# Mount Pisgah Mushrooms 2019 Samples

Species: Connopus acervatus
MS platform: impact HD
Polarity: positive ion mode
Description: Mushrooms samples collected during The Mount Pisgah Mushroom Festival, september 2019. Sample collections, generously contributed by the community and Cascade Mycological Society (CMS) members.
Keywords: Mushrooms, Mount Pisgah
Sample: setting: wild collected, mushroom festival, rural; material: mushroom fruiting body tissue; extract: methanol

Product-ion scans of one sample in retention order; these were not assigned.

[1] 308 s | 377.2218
| mass | Abundance |
| ----- | ----- |
| 377.2223 | 1000 |
| 313.1680 | 179 |
| 345.1967 | 84 |
| 375.2046 | 60 |
| 351.1740 | 46 |
| 317.1982 | 36 |
| 347.2080 | 35 |
| 204.0942 | 28 |
| 314.1700 | 27 |
| 369.1888 | 27 |
| 352.1794 | 26 |
| 157.0789 | 24 |
| 261.1323 | 22 |
| 375.2925 | 20 |

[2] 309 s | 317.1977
| mass | Abundance |
| ----- | ----- |
| 179.1229 | 1000 |
| 123.0550 | 541 |
| 317.1970 | 383 |
| 265.1664 | 284 |
| 135.0555 | 216 |
| 109.0367 | 143 |
| 177.1081 | 76 |
| 137.0716 | 48 |
| 193.1411 | 47 |
| 81.0388 | 43 |
| 95.0563 | 40 |
| 263.1498 | 39 |
| 121.0756 | 34 |
| 205.1390 | 33 |

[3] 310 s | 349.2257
| mass | Abundance |
| ----- | ----- |
| 347.2019 | 1000 |
| 165.0698 | 772 |
| 349.2255 | 517 |
| 107.0583 | 427 |
| 319.2165 | 320 |
| 346.1943 | 234 |
| 105.0429 | 227 |
| 135.0547 | 195 |
| 177.1086 | 187 |
| 121.0764 | 176 |
| 93.0420 | 168 |
| 277.1631 | 154 |
| 161.0754 | 148 |
| 139.0521 | 144 |

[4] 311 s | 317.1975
| mass | Abundance |
| ----- | ----- |
| 179.1228 | 1000 |
| 317.1975 | 752 |
| 123.0548 | 513 |
| 135.0563 | 276 |
| 265.1675 | 251 |
| 177.1060 | 140 |
| 109.0373 | 64 |
| 107.0586 | 48 |
| 109.0727 | 46 |
| 149.0719 | 45 |
| 95.0564 | 45 |
| 137.0708 | 44 |
| 121.0751 | 36 |
| 147.0954 | 36 |

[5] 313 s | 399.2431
| mass | Abundance |
| ----- | ----- |
| 199.0542 | 1000 |
| 98.9558 | 549 |
| 142.9871 | 354 |
| 101.0680 | 248 |
| 299.1504 | 197 |
| 124.9741 | 187 |
| 83.0554 | 127 |
| 200.0566 | 68 |
| 337.1948 | 59 |
| 243.0846 | 50 |
| 317.1979 | 49 |
| 105.0059 | 35 |
| 321.2301 | 27 |
| 225.0713 | 25 |

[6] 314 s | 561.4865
| mass | Abundance |
| ----- | ----- |
| 561.4849 | 1000 |
| 95.0565 | 273 |
| 559.4709 | 230 |
| 307.2505 | 194 |
| 135.0923 | 190 |
| 109.0727 | 171 |
| 174.1071 | 165 |
| 279.2200 | 160 |
| 543.4750 | 141 |
| 433.3996 | 139 |
| 378.3112 | 136 |
| 449.3544 | 136 |
| 321.2683 | 132 |
| 121.0753 | 128 |

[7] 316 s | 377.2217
| mass | Abundance |
| ----- | ----- |
| 377.2214 | 1000 |
| 313.1658 | 206 |
| 345.1934 | 130 |
| 314.1670 | 29 |
| 346.1955 | 22 |
| 95.0560 | 18 |
| 233.0630 | 14 |
| 315.1716 | 12 |
| 157.0793 | 10 |
| 359.2124 | 9 |
| 105.0411 | 9 |
| 341.1970 | 9 |
| 81.0379 | 9 |
| 119.0575 | 9 |

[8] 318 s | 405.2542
| mass | Abundance |
| ----- | ----- |
| 341.1988 | 1000 |
| 373.2266 | 227 |
| 342.2027 | 221 |
| 405.2545 | 213 |
| 374.2303 | 45 |
| 343.2073 | 43 |
| 321.2230 | 40 |
| 389.2768 | 29 |
| 320.2189 | 24 |
| 319.2142 | 24 |

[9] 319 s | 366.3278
| mass | Abundance |
| ----- | ----- |
| 307.2516 | 1000 |
| 308.2531 | 175 |
| 366.3278 | 157 |
| 95.0565 | 141 |
| 109.0752 | 87 |
| 81.0395 | 85 |
| 107.0576 | 41 |
| 309.2576 | 38 |
| 121.0754 | 32 |
| 364.2400 | 31 |
| 93.0401 | 28 |
| 135.0915 | 27 |
| 123.0916 | 22 |
| 119.0600 | 21 |

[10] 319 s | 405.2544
| mass | Abundance |
| ----- | ----- |
| 341.1988 | 1000 |
| 342.2028 | 224 |
| 405.2546 | 193 |
| 373.2263 | 193 |
| 321.2228 | 51 |
| 374.2311 | 47 |
| 389.2747 | 38 |
| 319.2161 | 34 |
| 343.2059 | 31 |

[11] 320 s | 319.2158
| mass | Abundance |
| ----- | ----- |
| 179.1226 | 1000 |
| 123.0547 | 496 |
| 135.0562 | 461 |
| 265.1660 | 345 |
| 319.2141 | 258 |
| 177.1070 | 176 |
| 109.0378 | 101 |
| 149.0731 | 85 |
| 137.0720 | 65 |
| 180.1252 | 64 |
| 136.0607 | 58 |
| 263.1502 | 45 |
| 107.0572 | 44 |
| 191.1241 | 42 |

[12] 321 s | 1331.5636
| mass | Abundance |
| ----- | ----- |
| 1331.5615 | 1000 |
| 155.0482 | 87 |
| 241.0902 | 31 |
| 711.2882 | 24 |
| 625.2482 | 23 |
| 156.0506 | 23 |
| 815.3351 | 22 |
| 883.3652 | 21 |
| 327.1322 | 20 |
| 797.3257 | 20 |
| 969.4001 | 18 |
| 539.2084 | 17 |
| 901.3746 | 17 |
| 729.2955 | 17 |

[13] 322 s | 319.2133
| mass | Abundance |
| ----- | ----- |
| 135.0559 | 1000 |
| 177.1068 | 542 |
| 319.2148 | 536 |
| 179.1223 | 516 |
| 123.0548 | 281 |
| 263.1493 | 156 |
| 161.0741 | 153 |
| 265.1652 | 137 |
| 149.0735 | 121 |
| 136.0596 | 110 |
| 191.1236 | 81 |
| 109.0372 | 78 |
| 178.1109 | 57 |
| 245.1747 | 49 |

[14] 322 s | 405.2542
| mass | Abundance |
| ----- | ----- |
| 341.1984 | 1000 |
| 342.2020 | 221 |
| 405.2544 | 212 |
| 373.2263 | 186 |
| 374.2295 | 41 |
| 387.2440 | 36 |
| 343.2052 | 26 |
| 319.2160 | 23 |

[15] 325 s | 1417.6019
| mass | Abundance |
| ----- | ----- |
| 1417.6014 | 1000 |
| 155.0479 | 136 |
| 241.0920 | 58 |
| 327.1336 | 39 |
| 156.0509 | 24 |
| 797.3245 | 24 |
| 711.2867 | 23 |
| 413.1743 | 21 |
| 345.1454 | 21 |
| 883.3663 | 20 |
| 625.2473 | 18 |
| 259.1033 | 18 |
| 173.0595 | 17 |
| 539.2083 | 16 |

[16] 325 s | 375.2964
| mass | Abundance |
| ----- | ----- |
| 375.2961 | 1000 |
| 249.1485 | 773 |
| 250.1555 | 737 |
| 235.1321 | 503 |
| 251.1635 | 495 |
| 157.0784 | 370 |
| 209.1145 | 364 |
| 223.1312 | 302 |
| 195.0969 | 276 |
| 211.1302 | 192 |
| 234.1234 | 164 |
| 208.1058 | 152 |
| 197.1146 | 148 |
| 222.1213 | 123 |

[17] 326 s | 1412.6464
| mass | Abundance |
| ----- | ----- |
| 155.0477 | 1000 |
| 241.0918 | 535 |
| 327.1331 | 369 |
| 345.1448 | 249 |
| 413.1744 | 213 |
| 259.1035 | 193 |
| 431.1854 | 167 |
| 173.0602 | 112 |
| 499.2140 | 101 |
| 517.2253 | 101 |
| 156.0509 | 87 |
| 1412.6427 | 86 |
| 328.1371 | 73 |
| 242.0947 | 68 |

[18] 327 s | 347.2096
| mass | Abundance |
| ----- | ----- |
| 347.2097 | 1000 |
| 233.0640 | 696 |
| 327.0754 | 533 |
| 261.0608 | 484 |
| 330.0618 | 333 |
| 215.0541 | 272 |
| 303.0739 | 248 |
| 345.0871 | 180 |
| 315.0381 | 162 |
| 219.0473 | 149 |
| 309.0627 | 146 |
| 285.0645 | 132 |
| 328.0776 | 128 |
| 95.0565 | 123 |

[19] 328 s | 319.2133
| mass | Abundance |
| ----- | ----- |
| 179.1227 | 1000 |
| 123.0548 | 498 |
| 265.1644 | 434 |
| 135.0560 | 195 |
| 109.0374 | 112 |
| 319.2133 | 71 |
| 180.1270 | 65 |
| 95.0566 | 59 |
| 149.0723 | 54 |
| 177.1079 | 54 |
| 121.0758 | 47 |
| 119.0610 | 44 |
| 133.0767 | 44 |
| 137.0700 | 39 |

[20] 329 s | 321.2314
| mass | Abundance |
| ----- | ----- |
| 179.1227 | 1000 |
| 123.0548 | 548 |
| 265.1655 | 414 |
| 321.2311 | 382 |
| 135.0556 | 200 |
| 193.1027 | 167 |
| 180.1258 | 113 |
| 109.0378 | 103 |
| 177.1059 | 61 |
| 124.0582 | 57 |
| 303.2177 | 56 |
| 93.0407 | 49 |
| 107.0580 | 46 |
| 319.2166 | 42 |

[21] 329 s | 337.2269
| mass | Abundance |
| ----- | ----- |
| 193.1033 | 1000 |
| 194.1062 | 126 |
| 319.2148 | 104 |
| 291.2182 | 53 |
| 107.0576 | 46 |
| 135.0558 | 37 |
| 221.1362 | 36 |
| 205.1404 | 32 |
| 179.1224 | 30 |
| 95.0566 | 26 |
| 93.0410 | 26 |
| 167.1212 | 23 |
| 153.0687 | 22 |

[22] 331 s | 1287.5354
| mass | Abundance |
| ----- | ----- |
| 1287.5342 | 1000 |
| 155.0480 | 105 |
| 625.2466 | 48 |
| 711.2897 | 44 |
| 539.2081 | 40 |
| 883.3649 | 33 |
| 301.1159 | 31 |
| 797.3252 | 31 |
| 857.3384 | 28 |
| 685.2701 | 26 |
| 453.1674 | 26 |
| 969.4002 | 24 |
| 771.3078 | 24 |
| 599.2301 | 22 |

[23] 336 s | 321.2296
| mass | Abundance |
| ----- | ----- |
| 179.1228 | 1000 |
| 321.2303 | 574 |
| 123.0547 | 561 |
| 135.0563 | 496 |
| 265.1663 | 402 |
| 319.2150 | 154 |
| 180.1263 | 130 |
| 177.1068 | 109 |
| 161.0738 | 96 |
| 263.1505 | 80 |
| 109.0372 | 78 |
| 149.0737 | 72 |
| 303.2191 | 63 |
| 95.0573 | 61 |

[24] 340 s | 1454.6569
| mass | Abundance |
| ----- | ----- |
| 155.0479 | 1000 |
| 301.1163 | 332 |
| 241.0914 | 297 |
| 327.1328 | 228 |
| 387.1574 | 225 |
| 215.0742 | 176 |
| 1454.6547 | 168 |
| 413.1740 | 137 |
| 473.1976 | 134 |
| 345.1459 | 90 |
| 259.1033 | 88 |
| 559.2380 | 86 |
| 69.0011 | 73 |
| 156.0511 | 72 |

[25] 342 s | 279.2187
| mass | Abundance |
| ----- | ----- |
| 81.0390 | 1000 |
| 95.0569 | 980 |
| 109.0747 | 348 |
| 107.0572 | 324 |
| 67.0210 | 302 |
| 79.0229 | 281 |
| 131.0611 | 249 |
| 93.0401 | 224 |
| 121.0750 | 204 |
| 105.0414 | 203 |
| 123.0902 | 199 |
| 135.0926 | 185 |
| 149.1093 | 172 |
| 119.0585 | 161 |

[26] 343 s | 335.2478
| mass | Abundance |
| ----- | ----- |
| 179.1229 | 1000 |
| 123.0548 | 499 |
| 335.2479 | 366 |
| 279.1824 | 135 |
| 180.1264 | 118 |
| 135.0562 | 79 |
| 303.2199 | 79 |
| 109.0375 | 77 |
| 137.0719 | 73 |
| 95.0570 | 60 |
| 121.0756 | 47 |
| 193.1391 | 44 |
| 107.0584 | 42 |
| 124.0586 | 36 |

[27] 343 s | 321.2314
| mass | Abundance |
| ----- | ----- |
| 179.1228 | 1000 |
| 123.0547 | 609 |
| 265.1659 | 395 |
| 321.2316 | 378 |
| 135.0561 | 174 |
| 180.1267 | 144 |
| 109.0385 | 102 |
| 266.1689 | 71 |
| 177.1074 | 68 |
| 149.0731 | 62 |
| 137.0717 | 62 |
| 303.2187 | 54 |
| 124.0575 | 52 |
| 107.0584 | 51 |

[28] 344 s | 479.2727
| mass | Abundance |
| ----- | ----- |
| 479.2722 | 1000 |
| 371.2112 | 561 |
| 325.2032 | 179 |
| 353.1987 | 153 |
| 372.2130 | 152 |
| 124.0142 | 96 |
| 326.2069 | 47 |
| 229.0654 | 36 |
| 354.2019 | 34 |
| 373.2188 | 26 |
| 461.2632 | 21 |
| 123.0285 | 20 |
| 337.2580 | 12 |
| 477.2775 | 12 |

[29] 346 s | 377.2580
| mass | Abundance |
| ----- | ----- |
| 377.2568 | 1000 |
| 337.1960 | 171 |
| 375.2944 | 141 |
| 130.9763 | 122 |
| 338.1941 | 109 |
| 157.0772 | 99 |
| 249.1488 | 98 |
| 319.1839 | 89 |
| 93.0398 | 71 |
| 95.0559 | 53 |
| 69.0393 | 53 |
| 250.1557 | 53 |
| 194.0984 | 52 |
| 121.0730 | 51 |

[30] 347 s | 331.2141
| mass | Abundance |
| ----- | ----- |
| 331.2127 | 1000 |
| 161.0380 | 103 |
| 179.1231 | 60 |
| 123.0539 | 43 |
| 95.0582 | 40 |
| 135.0930 | 36 |
| 105.0421 | 34 |
| 149.0030 | 27 |
| 139.0896 | 26 |
| 93.0410 | 25 |
| 131.0605 | 23 |
| 132.0615 | 23 |
| 135.0569 | 23 |
| 79.0248 | 21 |

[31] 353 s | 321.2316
| mass | Abundance |
| ----- | ----- |
| 179.1230 | 1000 |
| 123.0546 | 430 |
| 321.2318 | 306 |
| 265.1658 | 293 |
| 135.0561 | 186 |
| 180.1276 | 106 |
| 109.0377 | 73 |
| 177.1059 | 52 |
| 95.0572 | 51 |
| 149.0723 | 46 |
| 137.0712 | 42 |
| 133.0772 | 41 |
| 303.2183 | 41 |
| 109.0733 | 40 |

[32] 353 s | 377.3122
| mass | Abundance |
| ----- | ----- |
| 157.0789 | 1000 |
| 377.3123 | 681 |
| 159.0946 | 637 |
| 158.0825 | 136 |
| 149.1093 | 117 |
| 171.0965 | 106 |
| 251.1640 | 106 |
| 252.1713 | 93 |
| 107.0584 | 73 |
| 253.1800 | 73 |
| 160.0984 | 71 |
| 237.1471 | 68 |
| 183.0969 | 67 |
| 142.0538 | 58 |

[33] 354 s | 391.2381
| mass | Abundance |
| ----- | ----- |
| 391.2376 | 1000 |
| 375.2956 | 142 |
| 249.1483 | 136 |
| 157.0789 | 122 |
| 250.1568 | 120 |
| 209.1147 | 99 |
| 251.1638 | 92 |
| 195.0991 | 77 |
| 235.1305 | 73 |
| 211.1313 | 59 |
| 223.1312 | 56 |
| 197.1134 | 45 |
| 159.0927 | 40 |
| 183.0963 | 37 |

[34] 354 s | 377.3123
| mass | Abundance |
| ----- | ----- |
| 157.0793 | 1000 |
| 159.0944 | 566 |
| 375.2972 | 470 |
| 377.3104 | 464 |
| 249.1488 | 315 |
| 235.1323 | 282 |
| 250.1558 | 269 |
| 251.1629 | 213 |
| 195.0975 | 164 |
| 197.1138 | 146 |
| 223.1335 | 144 |
| 209.1138 | 134 |
| 237.1483 | 117 |
| 252.1709 | 112 |

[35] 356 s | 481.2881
| mass | Abundance |
| ----- | ----- |
| 481.2882 | 1000 |
| 355.2158 | 437 |
| 356.2180 | 107 |
| 373.2274 | 19 |
| 479.3112 | 18 |
| 357.2229 | 12 |

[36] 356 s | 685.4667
| mass | Abundance |
| ----- | ----- |
| 365.1971 | 1000 |
| 685.4684 | 368 |
| 341.1992 | 289 |
| 366.2015 | 227 |
| 373.2278 | 187 |
| 335.2087 | 152 |
| 319.2159 | 101 |
| 359.2106 | 97 |
| 560.4279 | 95 |
| 349.2262 | 95 |
| 353.2561 | 92 |
| 321.2286 | 80 |
| 342.2007 | 68 |
| 298.1888 | 66 |

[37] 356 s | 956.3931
| mass | Abundance |
| ----- | ----- |
| 481.2878 | 1000 |
| 956.3950 | 784 |
| 497.2642 | 366 |
| 482.2926 | 336 |
| 155.0478 | 327 |
| 337.2641 | 274 |
| 229.1276 | 146 |
| 321.2300 | 142 |
| 483.2976 | 102 |
| 498.2692 | 91 |
| 711.2890 | 81 |
| 269.1614 | 71 |
| 351.2419 | 67 |
| 539.2192 | 66 |

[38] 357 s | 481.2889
| mass | Abundance |
| ----- | ----- |
| 481.2890 | 1000 |
| 355.2144 | 375 |
| 479.3092 | 263 |
| 333.2333 | 157 |
| 356.2191 | 95 |
| 463.3156 | 33 |
| 373.2257 | 30 |
| 357.2243 | 27 |
| 86.0646 | 22 |
| 464.3174 | 21 |
| 377.1900 | 20 |
| 479.2148 | 19 |
| 177.1066 | 17 |
| 334.2381 | 16 |

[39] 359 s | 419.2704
| mass | Abundance |
| ----- | ----- |
| 419.2699 | 1000 |
| 387.2426 | 357 |
| 388.2463 | 87 |
| 355.2143 | 60 |
| 389.2561 | 55 |
| 335.2381 | 29 |
| 333.2332 | 27 |
| 357.2303 | 24 |
| 334.2362 | 18 |
| 356.2200 | 17 |
| 372.2158 | 12 |
| 297.0623 | 12 |
| 390.2614 | 11 |
| 336.2408 | 8 |

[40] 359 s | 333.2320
| mass | Abundance |
| ----- | ----- |
| 135.0559 | 1000 |
| 177.1068 | 554 |
| 333.2319 | 386 |
| 149.0726 | 185 |
| 161.0738 | 139 |
| 136.0594 | 108 |
| 179.1212 | 88 |
| 123.0539 | 77 |
| 178.1113 | 76 |
| 95.0560 | 64 |
| 191.1243 | 62 |
| 119.0586 | 55 |
| 277.1647 | 48 |
| 203.1271 | 48 |

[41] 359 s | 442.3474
| mass | Abundance |
| ----- | ----- |
| 333.2322 | 1000 |
| 334.2352 | 246 |
| 177.1066 | 117 |
| 132.0770 | 82 |
| 365.2619 | 60 |
| 135.0577 | 59 |
| 137.0713 | 45 |
| 277.1650 | 41 |
| 86.0664 | 40 |
| 335.2396 | 39 |
| 301.2063 | 37 |
| 267.1601 | 33 |
| 143.0466 | 33 |
| 191.1228 | 26 |

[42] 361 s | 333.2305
| mass | Abundance |
| ----- | ----- |
| 135.0561 | 1000 |
| 333.2298 | 720 |
| 177.1063 | 439 |
| 149.0726 | 154 |
| 179.1229 | 130 |
| 161.0746 | 114 |
| 123.0547 | 107 |
| 136.0606 | 98 |
| 191.1241 | 69 |
| 178.1113 | 61 |
| 95.0569 | 58 |
| 205.1395 | 44 |
| 175.0894 | 42 |
| 137.0733 | 38 |

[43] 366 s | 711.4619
| mass | Abundance |
| ----- | ----- |
| 613.4828 | 1000 |
| 614.4867 | 583 |
| 277.2023 | 358 |
| 615.4880 | 136 |
| 337.2656 | 110 |
| 95.0561 | 108 |
| 259.1920 | 102 |
| 263.2221 | 100 |
| 81.0397 | 97 |
| 161.1120 | 88 |
| 416.1313 | 82 |
| 351.2451 | 78 |
| 121.0740 | 73 |
| 147.0932 | 71 |

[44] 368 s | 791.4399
| mass | Abundance |
| ----- | ----- |
| 521.2513 | 1000 |
| 539.2613 | 482 |
| 522.2555 | 323 |
| 465.1852 | 167 |
| 540.2656 | 157 |
| 273.1350 | 151 |
| 523.2565 | 62 |
| 607.2911 | 61 |
| 217.0681 | 57 |
| 249.0972 | 54 |
| 541.2662 | 39 |
| 466.1918 | 38 |
| 274.1383 | 34 |
| 291.1478 | 32 |

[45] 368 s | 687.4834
| mass | Abundance |
| ----- | ----- |
| 687.4821 | 1000 |
| 685.4634 | 98 |
| 669.4714 | 92 |
| 670.4779 | 53 |
| 637.4410 | 51 |
| 335.2086 | 49 |
| 393.2517 | 39 |
| 319.2158 | 34 |
| 373.2259 | 32 |
| 341.1975 | 26 |
| 655.4526 | 24 |
| 391.2397 | 21 |
| 684.4475 | 19 |
| 336.2112 | 18 |

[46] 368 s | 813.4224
| mass | Abundance |
| ----- | ----- |
| 543.2325 | 1000 |
| 629.2723 | 480 |
| 561.2427 | 349 |
| 544.2375 | 286 |
| 184.0547 | 263 |
| 647.2821 | 187 |
| 630.2769 | 169 |
| 813.4250 | 88 |
| 562.2463 | 88 |
| 648.2902 | 79 |
| 545.2437 | 73 |
| 811.4436 | 73 |
| 465.2913 | 67 |
| 495.1984 | 59 |

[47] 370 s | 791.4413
| mass | Abundance |
| ----- | ----- |
| 607.2899 | 1000 |
| 608.2943 | 387 |
| 589.2787 | 354 |
| 625.3020 | 175 |
| 571.2674 | 129 |
| 590.2819 | 126 |
| 521.2502 | 91 |
| 539.2595 | 86 |
| 465.1856 | 85 |
| 609.2964 | 73 |
| 341.1635 | 71 |
| 626.3058 | 69 |
| 359.1783 | 63 |
| 321.2302 | 59 |

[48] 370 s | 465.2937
| mass | Abundance |
| ----- | ----- |
| 465.2932 | 1000 |
| 355.2150 | 344 |
| 231.0840 | 150 |
| 356.2233 | 146 |
| 463.2789 | 98 |
| 166.0642 | 82 |
| 357.2294 | 79 |
| 462.3055 | 53 |
| 232.0844 | 50 |
| 230.0812 | 38 |
| 462.2609 | 32 |
| 447.2800 | 31 |
| 429.2771 | 30 |
| 186.0856 | 28 |

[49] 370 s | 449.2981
| mass | Abundance |
| ----- | ----- |
| 449.2958 | 1000 |
| 447.2817 | 714 |
| 433.2616 | 596 |
| 434.2687 | 170 |
| 186.0850 | 113 |
| 406.2995 | 94 |
| 123.0202 | 82 |
| 127.0056 | 82 |
| 309.1402 | 77 |
| 446.3891 | 75 |
| 175.1292 | 73 |
| 81.0390 | 68 |
| 185.0762 | 65 |
| 447.3355 | 64 |

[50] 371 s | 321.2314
| mass | Abundance |
| ----- | ----- |
| 179.1228 | 1000 |
| 123.0551 | 603 |
| 321.2310 | 392 |
| 265.1665 | 309 |
| 135.0555 | 293 |
| 180.1270 | 156 |
| 109.0370 | 119 |
| 177.1071 | 85 |
| 319.2133 | 73 |
| 124.0592 | 68 |
| 303.2196 | 59 |
| 95.0577 | 53 |
| 107.0577 | 52 |
| 136.0598 | 50 |

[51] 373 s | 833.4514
| mass | Abundance |
| ----- | ----- |
| 563.2623 | 1000 |
| 507.1984 | 808 |
| 564.2662 | 395 |
| 508.2020 | 245 |
| 581.2734 | 232 |
| 315.1480 | 210 |
| 537.2825 | 198 |
| 316.1556 | 183 |
| 631.2908 | 180 |
| 582.2763 | 96 |
| 289.1680 | 92 |
| 613.2800 | 75 |
| 565.2699 | 74 |
| 632.2940 | 71 |

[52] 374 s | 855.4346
| mass | Abundance |
| ----- | ----- |
| 585.2461 | 1000 |
| 603.2565 | 904 |
| 855.4341 | 768 |
| 671.2856 | 699 |
| 689.2955 | 584 |
| 586.2485 | 342 |
| 604.2596 | 325 |
| 672.2884 | 284 |
| 690.2979 | 242 |
| 337.1322 | 189 |
| 589.3123 | 140 |
| 271.0803 | 137 |
| 423.1698 | 115 |
| 424.1792 | 99 |

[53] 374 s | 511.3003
| mass | Abundance |
| ----- | ----- |
| 257.2334 | 1000 |
| 369.1954 | 591 |
| 479.2728 | 516 |
| 239.2210 | 381 |
| 275.2449 | 236 |
| 95.0569 | 219 |
| 109.0744 | 195 |
| 370.1981 | 143 |
| 480.2765 | 135 |
| 85.0713 | 132 |
| 258.2372 | 118 |
| 123.0902 | 105 |
| 325.2033 | 101 |
| 71.0531 | 87 |

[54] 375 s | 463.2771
| mass | Abundance |
| ----- | ----- |
| 463.2768 | 1000 |
| 355.2153 | 345 |
| 356.2185 | 83 |
| 373.2266 | 13 |
| 357.2211 | 8 |
| 131.0228 | 8 |

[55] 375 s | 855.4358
| mass | Abundance |
| ----- | ----- |
| 463.2769 | 1000 |
| 855.4329 | 605 |
| 689.2974 | 358 |
| 321.2303 | 337 |
| 671.2806 | 278 |
| 464.2835 | 272 |
| 672.2866 | 174 |
| 853.4189 | 167 |
| 690.2955 | 163 |
| 603.2538 | 162 |
| 585.2431 | 121 |
| 423.1707 | 117 |
| 184.0522 | 111 |
| 586.2522 | 100 |

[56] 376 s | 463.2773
| mass | Abundance |
| ----- | ----- |
| 463.2772 | 1000 |
| 355.2152 | 380 |
| 356.2186 | 83 |
| 373.2262 | 16 |
| 131.0227 | 14 |
| 357.2223 | 8 |

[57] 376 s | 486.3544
| mass | Abundance |
| ----- | ----- |
| 315.2198 | 1000 |
| 149.1097 | 402 |
| 191.0870 | 199 |
| 316.2254 | 181 |
| 219.1928 | 168 |
| 109.0376 | 121 |
| 245.1394 | 120 |
| 147.0932 | 84 |
| 125.1068 | 82 |
| 199.1315 | 77 |
| 93.0402 | 67 |
| 145.0786 | 66 |
| 121.0750 | 59 |
| 107.0581 | 58 |

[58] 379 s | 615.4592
| mass | Abundance |
| ----- | ----- |
| 615.4594 | 1000 |
| 319.2133 | 187 |
| 597.4471 | 99 |
| 598.4526 | 50 |
| 320.2160 | 42 |
| 613.4406 | 18 |
| 317.1963 | 14 |
| 321.2265 | 10 |
| 599.4543 | 8 |
| 301.2008 | 6 |
| 335.2098 | 5 |
| 318.1976 | 5 |

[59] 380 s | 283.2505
| mass | Abundance |
| ----- | ----- |
| 88.0453 | 1000 |
| 125.0744 | 774 |
| 240.2550 | 622 |
| 196.1339 | 599 |
| 79.0249 | 514 |
| 93.0400 | 475 |
| 95.0586 | 475 |
| 109.0719 | 469 |
| 105.0398 | 452 |
| 71.0555 | 418 |
| 241.2584 | 390 |
| 184.0917 | 378 |
| 107.0560 | 373 |

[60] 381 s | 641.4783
| mass | Abundance |
| ----- | ----- |
| 321.2316 | 1000 |
| 322.2350 | 228 |
| 319.2159 | 140 |
| 179.1224 | 87 |
| 265.1667 | 43 |
| 320.2200 | 30 |
| 323.2385 | 28 |

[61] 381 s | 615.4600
| mass | Abundance |
| ----- | ----- |
| 615.4587 | 1000 |
| 319.2142 | 190 |
| 597.4473 | 187 |
| 598.4506 | 81 |
| 320.2153 | 40 |
| 613.4418 | 25 |
| 599.4556 | 22 |
| 301.2033 | 20 |
| 321.2271 | 20 |
| 317.1996 | 11 |
| 318.1980 | 11 |
| 335.2124 | 8 |
| 303.2197 | 8 |
| 612.4173 | 5 |

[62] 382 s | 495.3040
| mass | Abundance |
| ----- | ----- |
| 495.3042 | 1000 |
| 355.2160 | 280 |
| 356.2191 | 56 |
| 373.2281 | 13 |
| 493.2865 | 11 |
| 163.0488 | 10 |
| 463.2757 | 9 |
| 95.0569 | 7 |
| 337.2630 | 6 |

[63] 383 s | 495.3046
| mass | Abundance |
| ----- | ----- |
| 495.3041 | 1000 |
| 355.2155 | 330 |
| 356.2201 | 76 |
| 493.2646 | 18 |
| 463.2773 | 17 |
| 373.2301 | 12 |
| 357.2213 | 11 |
| 95.0575 | 8 |
| 337.2623 | 8 |
| 248.0888 | 7 |

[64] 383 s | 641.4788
| mass | Abundance |
| ----- | ----- |
| 321.2316 | 1000 |
| 319.2160 | 521 |
| 322.2348 | 221 |
| 265.1658 | 155 |
| 320.2188 | 134 |
| 179.1231 | 78 |
| 641.4760 | 70 |
| 377.2964 | 38 |
| 177.1068 | 30 |
| 266.1709 | 26 |
| 263.1503 | 26 |
| 323.2379 | 26 |
| 389.2988 | 22 |

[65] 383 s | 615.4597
| mass | Abundance |
| ----- | ----- |
| 615.4576 | 1000 |
| 597.4475 | 542 |
| 598.4498 | 253 |
| 319.2136 | 252 |
| 613.4435 | 175 |
| 599.4562 | 65 |
| 321.2309 | 60 |
| 320.2173 | 50 |
| 301.2032 | 34 |
| 317.1982 | 32 |
| 595.4412 | 32 |
| 335.2094 | 17 |
| 279.2206 | 17 |
| 322.2363 | 17 |

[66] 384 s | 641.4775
| mass | Abundance |
| ----- | ----- |
| 321.2312 | 1000 |
| 319.2155 | 256 |
| 322.2346 | 215 |
| 179.1228 | 114 |
| 320.2188 | 66 |
| 265.1649 | 59 |
| 641.4769 | 39 |
| 323.2371 | 28 |

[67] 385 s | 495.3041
| mass | Abundance |
| ----- | ----- |
| 495.3046 | 1000 |
| 355.2150 | 624 |
| 356.2185 | 131 |
| 373.2257 | 31 |
| 357.2237 | 16 |
| 337.2652 | 15 |
| 163.0501 | 13 |

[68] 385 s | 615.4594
| mass | Abundance |
| ----- | ----- |
| 613.4420 | 1000 |
| 615.4569 | 469 |
| 317.1977 | 223 |
| 365.1988 | 184 |
| 319.2126 | 167 |
| 597.4492 | 100 |
| 451.2385 | 90 |
| 297.1315 | 66 |
| 321.2308 | 65 |
| 598.4547 | 60 |
| 318.2020 | 57 |
| 366.2046 | 49 |
| 452.2436 | 34 |
| 595.4375 | 31 |

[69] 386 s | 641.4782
| mass | Abundance |
| ----- | ----- |
| 321.2315 | 1000 |
| 319.2159 | 246 |
| 322.2349 | 210 |
| 265.1656 | 86 |
| 179.1226 | 68 |
| 320.2193 | 60 |
| 641.4758 | 43 |
| 323.2374 | 29 |

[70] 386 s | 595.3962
| mass | Abundance |
| ----- | ----- |
| 343.2136 | 1000 |
| 595.3953 | 927 |
| 321.2323 | 536 |
| 429.2556 | 396 |
| 344.2188 | 241 |
| 322.2356 | 149 |
| 430.2573 | 101 |
| 275.1486 | 65 |
| 592.3394 | 46 |
| 323.2403 | 40 |
| 345.2221 | 32 |
| 179.1232 | 32 |
| 593.3347 | 24 |
| 593.3782 | 22 |

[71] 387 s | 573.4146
| mass | Abundance |
| ----- | ----- |
| 321.2316 | 1000 |
| 322.2350 | 251 |
| 407.2728 | 104 |
| 265.1652 | 80 |
| 571.3971 | 78 |
| 323.2394 | 38 |
| 573.4166 | 37 |
| 210.1110 | 25 |
| 408.2751 | 25 |
| 266.1703 | 23 |
| 179.1210 | 23 |
| 303.2189 | 21 |

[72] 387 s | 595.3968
| mass | Abundance |
| ----- | ----- |
| 343.2148 | 1000 |
| 595.3964 | 943 |
| 321.2319 | 663 |
| 344.2179 | 260 |
| 322.2347 | 184 |
| 275.1488 | 87 |
| 323.2389 | 34 |
| 265.1659 | 34 |
| 345.2211 | 30 |
| 593.3727 | 21 |

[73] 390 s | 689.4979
| mass | Abundance |
| ----- | ----- |
| 687.4827 | 1000 |
| 689.4980 | 895 |
| 373.2265 | 267 |
| 341.1976 | 211 |
| 321.2322 | 166 |
| 319.2176 | 85 |
| 337.2232 | 77 |
| 686.4689 | 72 |
| 335.2121 | 67 |
| 393.2519 | 57 |
| 342.1985 | 52 |
| 655.4546 | 42 |
| 336.2137 | 38 |
| 374.2307 | 34 |

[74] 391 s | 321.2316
| mass | Abundance |
| ----- | ----- |
| 179.1225 | 1000 |
| 123.0548 | 964 |
| 265.1658 | 532 |
| 321.2310 | 408 |
| 135.0561 | 195 |
| 109.0376 | 142 |
| 180.1261 | 104 |
| 124.0588 | 90 |
| 266.1697 | 84 |
| 303.2194 | 81 |
| 137.0724 | 72 |
| 95.0568 | 70 |
| 119.0589 | 45 |
| 133.0772 | 45 |

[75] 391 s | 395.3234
| mass | Abundance |
| ----- | ----- |
| 375.2961 | 1000 |
| 251.1644 | 601 |
| 211.1307 | 588 |
| 157.0793 | 520 |
| 249.1485 | 506 |
| 253.1814 | 381 |
| 199.1301 | 369 |
| 250.1543 | 355 |
| 69.0375 | 353 |
| 159.0939 | 319 |
| 197.1129 | 306 |
| 183.0961 | 292 |
| 252.1688 | 283 |
| 209.1127 | 277 |

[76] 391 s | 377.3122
| mass | Abundance |
| ----- | ----- |
| 157.0791 | 1000 |
| 377.3121 | 661 |
| 159.0950 | 617 |
| 158.0820 | 150 |
| 171.0956 | 140 |
| 375.2970 | 137 |
| 149.1090 | 122 |
| 249.1498 | 100 |
| 107.0578 | 80 |
| 142.0542 | 75 |
| 197.1139 | 72 |
| 251.1646 | 72 |
| 160.0983 | 71 |
| 253.1813 | 62 |

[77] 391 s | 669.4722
| mass | Abundance |
| ----- | ----- |
| 349.2257 | 1000 |
| 669.4714 | 523 |
| 341.1995 | 423 |
| 373.2263 | 339 |
| 350.2304 | 218 |
| 343.2140 | 161 |
| 319.2125 | 155 |
| 342.2034 | 110 |
| 374.2281 | 82 |
| 351.2392 | 60 |
| 321.2301 | 57 |
| 667.4551 | 47 |
| 320.2171 | 45 |
| 317.1952 | 44 |

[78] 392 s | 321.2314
| mass | Abundance |
| ----- | ----- |
| 179.1227 | 1000 |
| 123.0547 | 369 |
| 321.2308 | 268 |
| 265.1663 | 225 |
| 180.1260 | 125 |
| 135.0560 | 114 |
| 109.0385 | 91 |
| 177.1060 | 47 |
| 303.2212 | 46 |
| 124.0583 | 45 |
| 137.0732 | 40 |
| 121.0756 | 36 |
| 205.1397 | 36 |
| 193.1407 | 34 |

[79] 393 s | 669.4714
| mass | Abundance |
| ----- | ----- |
| 349.2253 | 1000 |
| 341.1988 | 731 |
| 373.2258 | 415 |
| 669.4709 | 289 |
| 350.2290 | 248 |
| 319.2153 | 238 |
| 343.2136 | 174 |
| 342.2020 | 171 |
| 374.2295 | 96 |
| 351.2394 | 60 |
| 320.2177 | 57 |
| 321.2300 | 55 |
| 344.2186 | 50 |
| 667.4578 | 44 |

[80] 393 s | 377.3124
| mass | Abundance |
| ----- | ----- |
| 157.0795 | 1000 |
| 377.3130 | 709 |
| 159.0943 | 482 |
| 375.2959 | 157 |
| 149.1101 | 153 |
| 171.0951 | 139 |
| 158.0828 | 133 |
| 197.1137 | 122 |
| 160.0984 | 113 |
| 249.1516 | 82 |
| 107.0586 | 79 |
| 211.1310 | 68 |
| 251.1633 | 59 |
| 253.1792 | 58 |

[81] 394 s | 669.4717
| mass | Abundance |
| ----- | ----- |
| 341.1992 | 1000 |
| 349.2254 | 637 |
| 373.2264 | 525 |
| 319.2160 | 283 |
| 669.4705 | 238 |
| 342.2017 | 219 |
| 343.2133 | 140 |
| 350.2281 | 137 |
| 374.2298 | 111 |
| 351.2432 | 61 |
| 320.2198 | 59 |
| 321.2298 | 47 |
| 335.2082 | 44 |
| 331.2142 | 42 |

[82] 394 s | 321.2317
| mass | Abundance |
| ----- | ----- |
| 179.1227 | 1000 |
| 123.0550 | 403 |
| 321.2313 | 297 |
| 265.1664 | 245 |
| 135.0560 | 179 |
| 180.1266 | 105 |
| 109.0376 | 65 |
| 177.1075 | 55 |
| 193.1379 | 36 |
| 303.2168 | 34 |
| 149.0720 | 32 |
| 95.0569 | 31 |
| 266.1694 | 31 |
| 107.0595 | 29 |

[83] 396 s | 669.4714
| mass | Abundance |
| ----- | ----- |
| 341.1985 | 1000 |
| 373.2263 | 719 |
| 319.2148 | 267 |
| 342.2023 | 243 |
| 374.2301 | 187 |
| 669.4711 | 117 |
| 351.2431 | 94 |
| 349.2250 | 76 |
| 335.2082 | 75 |
| 320.2188 | 61 |
| 343.2071 | 48 |
| 317.1967 | 42 |
| 337.2617 | 40 |
| 653.4760 | 38 |

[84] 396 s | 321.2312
| mass | Abundance |
| ----- | ----- |
| 179.1227 | 1000 |
| 123.0545 | 550 |
| 135.0564 | 340 |
| 265.1653 | 324 |
| 321.2312 | 281 |
| 177.1071 | 147 |
| 180.1255 | 136 |
| 109.0373 | 119 |
| 319.2155 | 89 |
| 266.1688 | 69 |
| 136.0598 | 55 |
| 149.0719 | 50 |
| 137.0706 | 49 |
| 121.0757 | 38 |

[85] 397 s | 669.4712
| mass | Abundance |
| ----- | ----- |
| 341.1986 | 1000 |
| 373.2261 | 621 |
| 349.2250 | 265 |
| 319.2146 | 242 |
| 342.2028 | 230 |
| 374.2299 | 166 |
| 351.2427 | 111 |
| 653.4778 | 111 |
| 669.4694 | 88 |
| 343.2118 | 68 |
| 320.2187 | 62 |
| 350.2284 | 62 |
| 335.2098 | 54 |
| 391.2385 | 53 |

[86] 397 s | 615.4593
| mass | Abundance |
| ----- | ----- |
| 615.4589 | 1000 |
| 319.2139 | 235 |
| 613.4441 | 56 |
| 320.2162 | 37 |
| 317.1965 | 21 |
| 321.2278 | 15 |
| 335.2090 | 8 |
| 123.0913 | 7 |
| 277.2031 | 6 |
| 109.0737 | 6 |

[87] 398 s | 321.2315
| mass | Abundance |
| ----- | ----- |
| 179.1227 | 1000 |
| 123.0548 | 468 |
| 321.2322 | 343 |
| 265.1665 | 285 |
| 135.0558 | 207 |
| 180.1257 | 118 |
| 109.0374 | 97 |
| 193.1380 | 60 |
| 177.1066 | 55 |
| 303.2193 | 44 |
| 149.0733 | 43 |
| 137.0707 | 42 |
| 266.1670 | 40 |
| 161.0734 | 38 |

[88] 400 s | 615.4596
| mass | Abundance |
| ----- | ----- |
| 615.4591 | 1000 |
| 319.2144 | 217 |
| 320.2155 | 54 |
| 613.4482 | 19 |
| 335.2091 | 15 |
| 321.2235 | 13 |
| 597.4475 | 10 |
| 317.1939 | 8 |
| 333.1901 | 6 |
| 280.2203 | 6 |
| 279.2177 | 6 |

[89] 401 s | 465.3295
| mass | Abundance |
| ----- | ----- |
| 465.3312 | 1000 |
| 463.3194 | 129 |
| 463.2567 | 72 |
| 462.4016 | 62 |
| 295.1478 | 61 |
| 463.1835 | 55 |
| 159.0939 | 51 |
| 166.0339 | 50 |
| 149.1078 | 48 |
| 268.1154 | 48 |
| 365.1409 | 48 |
| 267.1019 | 48 |

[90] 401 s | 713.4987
| mass | Abundance |
| ----- | ----- |
| 391.2374 | 1000 |
| 393.2527 | 470 |
| 341.1999 | 339 |
| 599.5032 | 327 |
| 359.2103 | 265 |
| 392.2419 | 227 |
| 417.2528 | 205 |
| 713.4982 | 188 |
| 373.2259 | 148 |
| 343.2129 | 146 |
| 394.2579 | 134 |
| 342.2036 | 113 |
| 395.2687 | 100 |
| 321.2321 | 98 |

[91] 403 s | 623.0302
| mass | Abundance |
| ----- | ----- |
| 623.0310 | 1000 |
| 540.0033 | 862 |
| 477.9856 | 285 |
| 558.0137 | 251 |
| 475.9873 | 194 |
| 393.9626 | 175 |
| 455.9818 | 150 |
| 413.9691 | 144 |
| 415.9703 | 126 |
| 541.0052 | 95 |
| 331.9421 | 75 |
| 351.9523 | 64 |
| 349.9554 | 62 |
| 289.9309 | 61 |
